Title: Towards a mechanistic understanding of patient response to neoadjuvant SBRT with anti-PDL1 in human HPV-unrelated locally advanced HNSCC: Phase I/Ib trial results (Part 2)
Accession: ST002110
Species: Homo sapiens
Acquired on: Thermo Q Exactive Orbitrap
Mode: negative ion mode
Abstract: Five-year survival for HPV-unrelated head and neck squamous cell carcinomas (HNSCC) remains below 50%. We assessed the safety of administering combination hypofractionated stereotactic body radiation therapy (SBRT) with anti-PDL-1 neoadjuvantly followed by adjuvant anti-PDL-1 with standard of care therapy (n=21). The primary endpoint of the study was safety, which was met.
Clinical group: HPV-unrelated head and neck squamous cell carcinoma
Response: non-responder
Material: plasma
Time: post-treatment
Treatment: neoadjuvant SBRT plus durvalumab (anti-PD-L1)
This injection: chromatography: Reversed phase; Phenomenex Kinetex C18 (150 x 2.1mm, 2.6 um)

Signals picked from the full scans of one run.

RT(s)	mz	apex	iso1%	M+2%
277	131.035	1.7e4	-	-
277	110.071	7.1e3	-	-
277	118.950	7.0e3	-	-
277	107.037	6.9e3	-	-
277	93.000	6.6e3	-	-
277	92.963	6.5e3	-	-
277	102.063	6.2e3	-	-
277	106.048	5.3e3	-	-
277	155.035	5.3e3	-	-
277	145.097	5.2e3	-	-
277	103.029	4.7e3	-	-
277	208.072	4.4e3	-	-
277	196.894	4.3e3	-	-
278	174.889	2.8e4	-	-
278	158.089	5.1e3	-	-
279	153.091	5.8e3	-	-
279	190.061	5.2e3	-	-
279	131.035	1.7e4	-	-
279	172.105	7.0e3	-	-
279	156.029	5.4e3	-	-
279	173.008	5.1e3	-	-
279	142.974	4.7e3	-	-
279	185.092	3.9e3	-	-
280	143.035	6.0e3	-	-
280	153.041	5.8e3	-	-
280	202.903	4.6e3	-	-
281	118.925	3.5e4	-	-
281	105.029	6.0e3	-	-
281	181.072	5.3e3	-	-
281	154.086	5.2e3	-	-
281	346.055	4.8e3	-	-
281	269.212	4.6e3	-	-
281	163.050	4.6e3	-	-
281	391.021	5.8e3	-	-
281	183.066	5.4e3	-	-
281	144.073	4.5e3	-	-
281	177.859	4.5e3	-	-
281	131.045	1.4e4	-	-
281	133.014	5.7e3	-	-
281	193.023	5.3e3	-	-
281	154.935	5.2e3	-	-
281	197.117	5.1e3	-	-
281	152.082	5.1e3	-	-
281	120.895	5.0e3	-	-
281	122.974	4.9e3	-	-
281	167.070	4.9e3	-	-
282	143.035	6.8e3	-	-
282	131.035	1.7e4	-	-
282	118.941	5.7e3	-	-
283	144.065	5.3e3	-	-
283	178.858	4.2e3	-	-
283	109.022	3.8e3	-	-
284	155.035	3.9e3	-	-
285	156.056	5.4e3	-	-
285	150.961	3.6e3	-	-
287	118.925	2.8e4	-	-
287	139.075	5.2e3	-	-
287	165.029	4.7e3	-	-
287	144.044	4.1e3	-	-
287	122.966	3.7e3	-	-
288	185.056	4.9e3	-	-
288	106.048	4.7e3	-	-
288	199.097	4.2e3	-	-
288	68.994	4.0e3	-	-
288	165.066	3.8e3	-	-
289	197.117	4.0e3	-	-
289	219.175	4.8e3	-	-
289	198.905	4.6e3	-	-
290	136.897	6.4e3	-	-
290	292.945	6.2e3	-	-
290	148.039	5.7e3	-	-
290	163.050	5.5e3	-	-
290	120.895	5.2e3	-	-
290	182.988	4.7e3	-	-
290	123.044	4.4e3	-	-
290	124.002	3.7e3	-	-
290	122.043	3.7e3	-	-
290	150.001	5.1e3	-	-
290	144.073	3.9e3	-	-
291	131.035	1.8e4	-	-
291	207.105	4.7e3	-	-
293	102.008	3.4e3	-	-
294	102.063	4.5e3	-	-
294	156.000	4.7e3	-	-
294	118.950	4.0e3	-	-
295	158.089	5.0e3	-	-
295	92.013	4.6e3	-	-
295	180.972	4.3e3	-	-
296	118.925	2.8e4	-	-
296	108.008	4.1e3	-	-
296	221.067	4.0e3	-	-
297	134.023	4.4e3	-	-
